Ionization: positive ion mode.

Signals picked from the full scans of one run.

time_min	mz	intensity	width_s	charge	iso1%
16.32	668.606	1.9e1	5	-	-
16.32	597.501	1.7e1	6	-	-
16.32	124.088	1.0e1	4	-	-
16.33	588.540	3.7e1	5	-	-
16.33	720.722	2.2e1	4	-	-
16.33	671.628	1.9e1	4	-	-
16.33	371.287	1.8e1	6	-	-
16.33	555.576	1.7e1	3	-	-
16.33	171.152	9.1e0	5	-	-
16.34	591.569	3.8e1	18	-	-
16.34	357.264	3.7e1	3	-	-
16.34	575.525	3.6e1	14	-	-
16.34	601.542	3.1e1	6	-	-
16.34	385.296	2.6e1	10	-	-
16.34	546.506	2.6e1	3	-	-
16.34	556.584	2.2e1	4	-	-
16.34	726.673	1.9e1	5	-	-
16.34	141.987	1.8e1	3	-	-
16.34	507.444	1.6e1	4	-	-
16.34	453.787	1.2e1	4	-	-
16.35	603.560	3.3e1	3	-	-
16.35	763.524	2.3e1	3	-	-
16.35	576.560	5.3e1	4	-	-
16.35	593.584	4.5e1	16	-	-
16.35	413.278	3.7e1	7	-	-
16.35	577.550	3.6e1	3	-	-
16.35	663.643	2.4e1	4	-	-
16.35	625.656	2.3e1	5	-	-
16.35	523.510	2.1e1	6	-	-
16.35	712.660	1.8e1	5	-	-
16.35	335.289	1.1e1	5	-	-
16.36	534.497	3.3e1	8	-	-
16.36	684.637	2.8e1	5	1	61
16.36	498.497	2.4e1	7	-	-
16.36	537.507	2.2e1	5	-	-
16.36	533.487	1.7e1	4	-	-
16.36	243.889	1.6e1	4	-	-
16.37	632.621	5.0e1	4	-	-
16.37	644.605	4.4e1	7	1	62
16.37	526.541	3.6e1	16	-	-
16.37	558.490	1.9e1	4	-	-
16.37	494.460	1.8e1	7	-	-
16.37	142.992	1.1e1	9	-	-
16.38	650.653	4.7e1	7	-	-
16.38	660.649	4.5e1	9	-	-
16.38	624.649	4.3e1	5	-	-
16.38	607.602	3.9e1	4	-	-
16.38	676.676	3.8e1	9	-	-
16.38	485.371	2.2e1	4	-	-
16.38	473.351	2.1e1	3	-	-
16.38	714.694	1.7e1	6	-	-
16.39	576.553	5.2e1	7	-	-
16.39	658.622	3.7e1	13	-	-
16.39	631.588	3.6e1	6	-	-
16.39	139.990	3.4e1	9	-	-
16.39	567.557	3.4e1	3	-	-
16.39	496.484	2.5e1	6	-	-
16.39	681.639	2.0e1	4	-	-
16.39	532.486	1.8e1	4	-	-
16.39	149.029	1.2e1	5	-	-
16.39	149.940	1.1e1	7	-	-
16.40	406.335	5.2e1	19	-	-
16.40	579.563	4.5e1	9	-	-
16.40	548.519	4.4e1	7	-	-
16.40	621.600	3.4e1	4	-	-
16.40	623.635	3.2e1	8	-	-
16.40	141.982	1.9e1	5	-	-
16.40	141.002	1.8e1	7	-	-
16.40	701.669	1.5e1	7	-	-
16.40	465.411	1.3e1	6	-	-
16.40	632.611	4.8e1	14	-	-
16.40	184.992	2.8e1	7	-	-
16.40	558.502	2.5e1	6	-	-
16.40	666.694	2.5e1	5	-	-
16.40	545.472	1.6e1	2	-	-
16.40	186.986	1.5e1	4	-	-
16.41	582.592	5.3e1	8	-	-
16.41	616.574	4.3e1	6	-	-
16.41	595.600	3.8e1	7	-	-
16.41	565.552	3.6e1	7	-	-
16.41	536.517	3.5e1	6	-	-
16.41	678.693	3.0e1	4	-	-
16.41	837.606	1.7e1	6	-	-
16.42	588.545	3.3e1	9	-	-
16.42	539.537	3.0e1	4	-	-
16.42	549.510	2.8e1	12	-	-
16.42	653.656	2.3e1	3	-	-
16.42	712.684	2.1e1	5	-	-
16.42	721.705	1.9e1	4	-	-
16.42	651.684	1.9e1	6	-	-
16.42	528.536	1.5e1	5	-	-
16.42	489.347	1.3e1	4	-	-
16.43	602.567	4.5e1	6	-	-
16.43	630.594	4.3e1	8	-	-
16.43	146.985	4.3e1	26	-	-
16.43	635.625	3.6e1	8	-	-
16.43	569.595	2.8e1	8	-	-
16.43	672.647	2.7e1	3	-	-
16.43	391.296	2.1e1	5	-	-
16.43	612.539	1.9e1	3	-	-
16.43	556.574	1.8e1	8	-	-
16.43	497.483	1.8e1	4	-	-
16.44	664.661	4.9e1	16	-	-
16.44	609.616	3.4e1	7	-	-
16.44	690.694	3.2e1	3	-	-
16.44	567.571	3.1e1	5	-	-
16.44	184.987	3.0e1	4	-	-
16.44	551.539	2.8e1	8	-	-
16.44	573.503	2.7e1	3	-	-
16.44	702.688	2.4e1	4	-	-
16.44	284.305	1.1e1	3	-	-
16.45	532.476	2.1e1	7	-	-
16.45	641.598	2.0e1	6	-	-
16.45	518.477	1.6e1	10	-	-
16.45	389.239	1.0e1	4	-	-
16.46	591.558	4.0e1	9	-	-
16.46	647.632	3.2e1	8	-	-
16.46	565.536	3.1e1	4	-	-
16.46	243.890	2.4e1	3	-	-
16.46	570.610	1.9e1	3	-	-
16.46	788.637	1.6e1	6	-	-
16.46	511.496	1.5e1	3	-	-
16.46	1199.772	1.3e1	2	-	-
16.46	625.202	1.2e1	3	-	-
16.46	656.617	3.2e1	7	-	-
16.46	313.240	3.2e1	12	-	-
16.46	589.546	3.1e1	6	-	-
16.46	598.524	2.2e1	8	-	-
16.46	415.298	1.6e1	8	-	-
16.46	468.388	1.5e1	4	-	-
16.46	393.308	1.5e1	8	-	-
16.46	765.539	1.1e1	4	-	-
16.47	596.608	4.7e1	5	-	-
16.47	588.556	3.3e1	4	-	-
16.47	600.543	3.3e1	6	-	-
16.47	686.664	3.2e1	8	-	-
16.47	508.493	2.1e1	4	-	-
16.47	718.715	1.8e1	3	-	-
16.47	723.683	1.6e1	4	-	-
16.47	111.524	1.4e1	9	-	-
16.47	384.343	1.2e1	5	-	-
16.48	647.618	4.1e1	4	-	-
16.48	510.500	3.4e1	19	-	-
16.48	629.572	2.6e1	7	-	-
16.48	539.528	2.6e1	4	-	-
16.48	533.486	2.3e1	6	-	-
16.48	341.263	2.2e1	7	-	-
16.49	548.517	4.1e1	5	-	-
16.49	633.607	3.5e1	7	-	-
16.49	667.609	2.3e1	3	-	-
16.49	675.682	1.5e1	4	-	-
16.49	111.520	1.1e1	6	-	-
16.50	554.563	5.1e1	11	-	-
16.50	576.543	4.5e1	9	-	-
16.50	568.588	4.3e1	3	1	46
16.50	357.264	3.3e1	3	-	-
16.50	399.311	3.3e1	3	-	-
16.50	659.613	3.2e1	2	-	-
16.50	666.685	3.0e1	4	-	-
16.50	519.472	1.6e1	6	-	-
16.50	124.090	1.1e1	7	-	-
16.51	610.186	4.2e1	7	-	-
16.51	401.290	3.5e1	17	-	-
16.51	217.110	2.8e1	6	-	-
16.51	399.318	2.8e1	15	-	-
16.51	371.282	2.3e1	7	-	-
16.51	700.553	1.9e1	4	-	-
16.51	129.991	1.6e1	17	-	-
16.51	331.209	1.3e1	5	-	-
16.51	147.942	1.2e1	5	-	-
16.51	813.509	1.1e1	4	-	-
16.51	406.339	4.1e1	8	-	-
16.51	609.618	3.6e1	4	-	-
16.51	339.347	2.2e1	7	-	-
16.52	607.599	3.9e1	6	-	-
16.52	520.489	3.2e1	16	-	-
16.52	661.645	3.1e1	9	-	-
16.52	732.719	2.6e1	4	-	-
16.52	143.965	2.5e1	9	-	-
16.52	523.501	2.2e1	3	-	-
16.52	558.510	2.2e1	4	-	-
16.52	184.991	2.1e1	9	-	-
16.52	903.753	1.5e1	4	-	-
16.53	562.530	4.7e1	4	-	-
16.53	650.651	4.6e1	4	-	-
16.53	577.553	2.9e1	9	-	-
16.53	658.512	1.4e1	3	-	-
16.53	327.257	1.2e1	3	-	-
16.54	549.517	3.1e1	7	-	-
16.54	445.324	2.9e1	3	-	-
16.54	597.615	2.7e1	5	-	-
16.54	663.670	2.1e1	3	-	-
16.54	505.442	1.9e1	4	-	-
16.54	557.467	1.9e1	4	-	-
16.54	724.703	1.8e1	5	-	-
16.54	136.024	1.7e1	11	-	-
16.54	528.554	1.5e1	3	-	-
16.54	384.357	1.5e1	5	-	-
16.54	186.983	1.4e1	3	-	-
16.54	511.503	1.4e1	5	-	-
16.54	141.989	1.4e1	5	-	-
16.54	452.413	1.1e1	4	-	-
16.55	534.492	2.6e1	6	-	-
16.55	669.603	2.0e1	7	-	-
16.55	746.670	1.6e1	4	-	-
16.55	626.204	1.3e1	5	-	-
16.55	683.649	1.1e1	3	-	-
16.55	715.187	1.0e1	3	-	-
16.56	550.532	4.9e1	7	-	-
16.56	584.608	2.7e1	11	-	-
16.56	545.475	2.1e1	9	-	-
16.56	764.525	1.8e1	5	-	-
16.56	740.688	1.4e1	3	-	-
16.57	638.666	3.8e1	7	-	-
16.57	587.525	3.1e1	5	-	-
16.57	413.266	2.6e1	4	-	-
16.57	546.508	2.3e1	7	-	-
16.57	547.494	2.1e1	4	-	-
16.57	102.075	1.2e1	8	-	-
16.57	424.361	1.2e1	4	-	-
16.57	105.957	1.1e1	9	-	-
16.57	604.576	5.3e1	6	-	-
16.57	630.587	4.5e1	4	-	-
16.57	678.687	4.2e1	12	-	-
16.57	617.574	3.7e1	27	-	-
16.57	562.542	3.4e1	5	-	-
16.57	579.572	3.1e1	7	-	-
16.57	624.211	3.0e1	5	-	-
16.57	535.495	2.8e1	7	-	-
16.58	650.641	4.2e1	3	-	-
16.58	567.567	4.2e1	7	-	-
16.58	609.607	3.9e1	8	-	-
16.58	644.617	3.9e1	9	-	-
16.58	357.265	3.8e1	4	-	-
16.58	692.683	3.4e1	8	-	-
16.58	102.130	2.5e1	23	-	-
16.58	487.362	2.5e1	5	-	-
16.58	217.108	2.2e1	6	-	-
16.58	751.513	2.1e1	6	-	-
16.58	696.648	2.1e1	4	-	-
16.58	685.648	1.7e1	3	-	-
16.58	335.277	1.4e1	7	-	-
16.58	541.545	1.4e1	4	-	-
16.58	477.416	1.1e1	6	-	-
16.59	590.561	5.1e1	4	-	-
16.59	658.630	3.8e1	4	-	-
16.59	563.527	3.6e1	10	-	-
16.59	575.531	3.0e1	10	-	-
16.59	443.347	2.6e1	4	-	-
16.59	429.320	2.2e1	6	-	-
16.59	719.686	2.1e1	3	-	-
16.59	555.564	2.0e1	5	-	-
16.59	393.303	1.3e1	6	-	-
16.60	536.526	3.3e1	5	-	-
16.60	512.519	3.0e1	7	-	-
16.60	537.520	2.9e1	14	-	-
16.60	584.597	2.7e1	4	-	-
16.60	641.569	2.4e1	5	-	-
16.60	575.423	2.1e1	6	-	-
16.60	569.600	1.9e1	6	-	-
16.61	631.594	4.2e1	11	-	-
16.61	591.570	3.3e1	8	-	-
16.61	406.333	3.2e1	6	-	-
16.61	498.504	2.1e1	4	-	-
16.61	519.462	2.0e1	12	-	-
16.61	763.520	1.8e1	10	-	-
16.62	596.615	5.0e1	7	1	40
16.62	529.431	3.3e1	6	-	-
16.62	629.567	3.1e1	5	-	-
16.62	668.616	2.8e1	7	-	-
16.62	534.508	2.6e1	4	-	-
16.62	508.492	2.4e1	6	-	-
16.62	385.296	2.4e1	3	-	-
16.62	570.595	2.3e1	5	1	49
16.62	586.540	2.0e1	6	-	-
16.62	305.165	1.1e1	4	-	-
16.62	560.511	3.3e1	8	-	-
16.62	563.536	2.9e1	9	-	-
16.62	601.531	2.9e1	4	-	-
16.62	655.587	2.7e1	6	-	-
16.62	637.651	2.6e1	11	-	-
16.62	571.493	2.5e1	3	-	-
16.62	575.539	2.4e1	6	-	-
16.62	658.524	1.8e1	4	-	-
16.62	170.099	1.5e1	12	-	-
16.63	146.984	3.7e1	12	-	-
16.63	574.541	3.0e1	5	-	-
16.63	559.490	3.0e1	3	-	-
16.63	704.688	3.0e1	5	-	-
16.63	599.537	2.3e1	4	-	-
16.63	485.376	2.1e1	6	-	-
16.64	550.539	4.2e1	2	-	-
16.64	565.553	4.1e1	6	-	-
16.64	313.245	3.1e1	5	-	-
16.64	542.564	2.6e1	5	-	-
16.64	186.987	9.1e0	5	-	-
16.65	564.555	5.1e1	3	-	-
16.65	399.316	2.4e1	5	-	-
16.65	587.531	2.2e1	4	-	-
16.65	656.618	2.2e1	10	-	-
16.65	728.684	1.6e1	5	-	-
16.66	583.606	2.5e1	7	-	-
16.66	537.506	2.4e1	3	-	-
16.66	559.498	1.7e1	3	-	-
16.67	167.038	4.6e1	5	-	-
16.67	676.670	4.4e1	4	-	-
16.67	647.619	2.6e1	4	-	-
16.67	687.665	1.9e1	8	-	-
16.67	927.231	9.1e0	4	-	-
16.68	632.616	4.5e1	5	-	-
16.68	436.350	3.8e1	3	-	-
16.68	112.091	1.9e1	7	-	-
16.68	679.705	1.5e1	4	-	-
16.68	571.486	1.5e1	3	-	-
16.68	338.346	5.2e1	12	-	-
16.68	582.609	4.1e1	5	-	-
16.68	663.665	1.9e1	5	-	-
16.68	509.481	1.5e1	5	-	-
16.68	366.326	1.2e1	8	-	-
16.69	618.603	5.2e1	5	-	-
16.69	554.556	4.9e1	4	-	-
16.69	616.579	4.7e1	4	-	-
16.69	663.479	3.0e1	4	-	-
16.69	690.699	2.9e1	8	-	-
16.69	523.507	1.9e1	4	-	-
16.70	660.648	4.3e1	3	-	-
16.70	631.578	3.2e1	4	-	-
16.70	673.656	1.8e1	5	-	-
16.70	740.677	1.0e1	3	-	-
16.71	646.631	4.2e1	4	-	-
16.71	536.517	3.7e1	10	-	-
16.71	610.630	3.7e1	7	-	-
16.71	572.523	2.1e1	7	-	-
16.71	521.481	1.9e1	5	-	-
16.71	484.393	1.5e1	4	-	-
16.71	557.465	1.5e1	5	-	-
16.71	397.332	1.5e1	4	-	-
16.71	685.449	1.3e1	5	-	-
16.71	735.704	1.1e1	3	-	-
16.71	446.313	1.0e1	6	-	-
16.72	575.530	2.9e1	7	-	-
16.72	645.601	2.9e1	5	-	-
16.72	273.173	2.8e1	10	-	-
16.72	102.129	2.3e1	10	-	-
16.72	599.527	2.1e1	3	-	-
16.72	554.426	1.8e1	4	-	-
16.72	484.490	1.4e1	5	-	-
16.73	618.590	5.0e1	6	-	-
16.73	692.684	4.1e1	4	-	-
16.73	678.681	3.8e1	5	-	-
16.73	601.534	3.7e1	5	-	-
16.73	633.610	3.1e1	6	-	-
16.73	629.582	3.0e1	7	-	-
16.73	217.107	2.4e1	10	-	-
16.73	710.667	2.1e1	6	-	-
16.73	763.528	1.5e1	3	-	-
16.73	597.635	1.5e1	5	-	-
16.73	593.570	4.2e1	5	-	-
16.73	619.599	4.1e1	8	-	-
16.73	560.513	3.0e1	9	-	-
16.73	406.333	2.9e1	3	-	-
16.73	512.524	2.2e1	5	-	-
16.73	533.468	2.0e1	5	-	-
16.73	556.584	1.8e1	3	-	-
16.73	149.937	1.0e1	4	-	-
16.74	660.637	4.2e1	4	-	-
16.74	672.636	3.8e1	3	-	-
16.74	649.638	3.7e1	16	-	-
16.74	443.328	2.5e1	5	-	-
16.74	112.016	1.7e1	9	-	-
16.74	691.677	1.4e1	4	-	-
16.75	644.601	4.2e1	16	-	-
16.75	616.571	4.1e1	4	-	-
16.75	603.555	3.8e1	6	-	-
16.75	595.598	3.6e1	7	-	-
16.75	643.592	2.7e1	8	-	-
16.75	487.376	2.3e1	3	-	-
16.75	751.531	2.1e1	10	1	38
16.75	482.462	1.9e1	4	-	-
16.75	528.549	1.8e1	4	-	-
16.75	506.475	1.7e1	6	-	-
16.75	170.102	1.5e1	12	-	-
16.75	706.555	1.4e1	5	-	-
16.75	515.436	1.2e1	5	-	-
16.76	573.496	3.0e1	10	-	-
16.76	551.532	2.7e1	5	-	-
16.76	380.339	1.5e1	6	-	-
16.76	703.531	1.3e1	4	-	-
16.76	555.438	1.1e1	6	-	-
16.77	536.509	3.8e1	5	-	-
16.77	647.623	3.4e1	3	-	-
16.77	313.239	3.3e1	7	-	-
16.77	633.598	3.2e1	4	-	-
16.77	512.514	3.1e1	6	-	-
16.77	531.454	2.9e1	3	-	-
16.77	587.523	2.6e1	6	-	-
16.77	654.609	2.4e1	5	-	-
16.77	520.485	2.3e1	10	-	-
16.77	112.087	1.6e1	7	-	-
16.78	610.619	4.8e1	9	-	-
